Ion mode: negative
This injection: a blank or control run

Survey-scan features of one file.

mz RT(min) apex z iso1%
216.0151 26.87 1.4e5 - -
289.0105 26.87 1.3e5 - -
157.9636 26.90 1.7e5 - -
153.0290 26.90 1.3e5 - -
172.1410 26.90 1.1e5 - -
174.9802 26.93 1.6e5 - -
112.0025 26.93 1.4e5 - -
169.9093 26.93 1.4e5 - -
393.0588 26.93 1.2e5 - -
248.0314 26.93 1.1e5 - -
159.1011 26.93 1.0e5 - -
368.0355 26.97 1.3e5 - -
140.0702 26.97 1.3e5 - -
149.0593 26.97 1.2e5 - -
173.1166 26.97 1.0e5 - -
243.0329 27.00 1.4e5 - -
107.0487 27.00 1.1e5 - -
269.2475 27.04 1.8e5 - -
186.9966 27.04 1.4e5 - -
325.1830 27.04 1.3e5 - -
160.5074 27.04 1.2e5 - -
206.0457 27.04 1.1e5 - -
217.1069 27.04 1.1e5 - -
118.0077 27.04 9.0e4 - -
641.5695 27.07 1.4e5 - -
232.0255 27.07 9.4e4 - -
255.5208 27.10 1.2e5 - -
239.1387 27.14 1.6e5 - -
139.0497 27.14 1.5e5 - -
177.0119 27.14 1.2e5 - -
208.0383 27.17 1.5e5 - -
91.0289 27.17 1.2e5 - -
107.0236 27.20 1.3e5 - -
127.0496 27.20 1.1e5 - -
220.0363 27.23 1.4e5 - -
172.9561 27.23 9.5e4 - -
189.0233 27.26 1.5e5 - -
162.0293 27.26 1.2e5 - -
183.5037 27.26 9.0e4 - -
137.0228 27.29 1.3e5 - -
138.0292 27.29 1.2e5 - -
114.9348 27.29 1.0e5 - -
294.1782 27.29 8.8e4 - -
270.0258 27.33 1.6e5 - -
182.0105 27.33 1.1e5 - -
162.0061 27.36 1.6e5 - -
193.0252 27.36 1.4e5 - -
212.0097 27.36 1.1e5 - -
258.0047 27.40 1.4e5 - -
303.0372 27.40 1.3e5 - -
205.0067 27.40 1.2e5 - -
125.0128 27.40 1.1e5 - -
177.0118 27.40 9.3e4 - -
149.5086 27.43 1.8e5 - -
162.9964 27.43 1.4e5 - -
135.0185 27.43 1.3e5 - -
291.0262 27.43 1.0e5 - -
131.0106 27.43 8.9e4 - -
142.0223 27.46 1.1e5 - -
192.0300 27.50 1.4e5 - -
210.0251 27.50 1.3e5 - -
340.0405 27.50 8.9e4 - -
149.0593 27.50 8.4e4 - -
126.0545 27.53 1.4e5 - -
406.0425 27.53 1.4e5 - -
102.0627 27.53 1.2e5 - -
260.0419 27.53 1.2e5 - -
117.0736 27.53 1.2e5 - -
334.0306 27.53 9.2e4 - -
142.0144 27.56 1.7e5 - -
178.0145 27.56 1.4e5 - -
249.9994 27.56 1.1e5 - -
174.9803 27.56 1.0e5 - -
302.0148 27.56 8.9e4 - -
204.0161 27.59 1.5e5 - -
257.1382 27.62 1.1e5 - -
295.0207 27.62 1.1e5 - -
235.1200 27.66 1.1e5 - -
215.0196 27.66 1.1e5 - -
243.9989 27.66 1.0e5 - -
137.0228 27.72 1.2e5 - -
212.0738 27.72 1.1e5 - -
337.0215 27.79 1.1e5 - -
180.5221 27.86 1.4e5 - -
